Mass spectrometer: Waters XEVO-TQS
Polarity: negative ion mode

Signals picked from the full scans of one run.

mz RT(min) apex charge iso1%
197.821 2.55 3.2e7 - -
197.949 2.55 3.1e7 - -
197.756 2.55 3.0e7 - -
197.500 2.55 2.8e7 - -
197.885 2.55 2.8e7 - -
197.564 2.55 2.8e7 - -
197.436 2.55 2.6e7 - -
198.013 2.55 2.4e7 - -
195.516 2.55 2.4e7 - -
195.580 2.55 2.4e7 - -
195.708 2.55 2.2e7 - -
195.836 2.55 2.1e7 - -
195.900 2.55 2.1e7 - -
195.772 2.55 2.0e7 - -
195.964 2.55 2.0e7 - -
199.933 2.55 1.9e7 - -
195.644 2.55 1.9e7 - -
199.677 2.55 1.9e7 - -
199.869 2.55 1.8e7 - -
198.077 2.55 1.7e7 - -
195.452 2.55 1.7e7 - -
197.308 2.55 1.6e7 - -
199.741 2.55 1.5e7 - -
199.549 2.55 1.5e7 - -
195.388 2.55 1.5e7 - -
199.613 2.55 1.4e7 - -
199.805 2.55 1.4e7 - -
200.061 2.55 1.1e7 - -
200.125 2.55 8.0e6 - -
254.606 2.55 7.5e6 - -
283.670 2.55 7.3e6 - -
162.417 2.55 6.0e6 - -
161.072 2.55 5.1e6 - -
160.496 2.55 5.1e6 - -
195.196 2.55 5.0e6 - -
201.726 2.55 4.5e6 - -
197.372 2.59 1.6e7 - -
223.685 2.59 7.5e6 - -
178.678 2.59 7.3e6 - -
449.917 2.59 5.9e6 - -
284.182 2.59 5.6e6 - -
125.348 2.59 4.8e6 - -
255.246 2.64 1.8e7 - -
178.742 2.64 1.0e7 - -
178.934 2.64 1.0e7 - -
179.126 2.64 1.0e7 - -
178.870 2.64 8.8e6 - -
179.318 2.64 7.5e6 - -
221.828 2.64 6.5e6 - -
221.636 2.64 6.3e6 - -
225.669 2.64 5.7e6 - -
224.069 2.64 5.0e6 - -
221.508 2.64 4.9e6 - -
221.892 2.64 4.6e6 - -
221.572 2.64 4.6e6 - -
221.316 2.64 4.5e6 - -
223.813 2.68 8.0e6 - -
179.190 2.68 7.9e6 - -
223.877 2.68 7.3e6 - -
223.749 2.68 6.9e6 - -
223.621 2.68 6.7e6 - -
223.493 2.68 5.7e6 - -
223.365 2.68 5.3e6 - -
150.637 2.68 5.3e6 - -
221.700 2.68 5.1e6 - -
178.550 2.68 4.7e6 - -
178.806 2.72 1.1e7 - -
254.862 2.77 1.7e7 - -
450.109 2.77 7.0e6 - -
450.173 2.77 6.2e6 - -
283.734 2.77 5.0e6 - -
282.838 2.81 1.7e7 - -
125.604 2.81 8.4e6 - -
178.614 2.81 6.5e6 - -
282.902 2.86 1.7e7 - -
179.062 2.86 8.7e6 - -
221.956 2.86 5.2e6 - -
478.339 2.86 5.2e6 - -
312.478 2.86 4.9e6 - -
282.646 2.90 1.2e7 - -
450.045 2.90 5.8e6 - -
282.966 2.94 1.9e7 - -
115.232 2.94 1.5e7 - -
116.384 2.94 4.8e6 - -
284.310 2.99 5.1e6 - -
150.829 3.07 5.0e6 - -
216.322 3.12 6.1e6 - -
216.707 3.21 1.8e7 - -
212.417 3.21 1.2e7 - -
216.386 3.21 8.6e6 - -
213.185 3.21 7.4e6 - -
225.797 3.21 6.5e6 - -
214.658 3.25 2.2e7 - -
207.680 3.25 6.2e6 - -
208.128 3.25 4.9e6 - -
207.424 3.25 4.8e6 - -
214.850 3.29 2.0e7 - -
212.993 3.29 1.7e7 - -
214.466 3.29 1.7e7 - -
212.481 3.29 1.5e7 - -
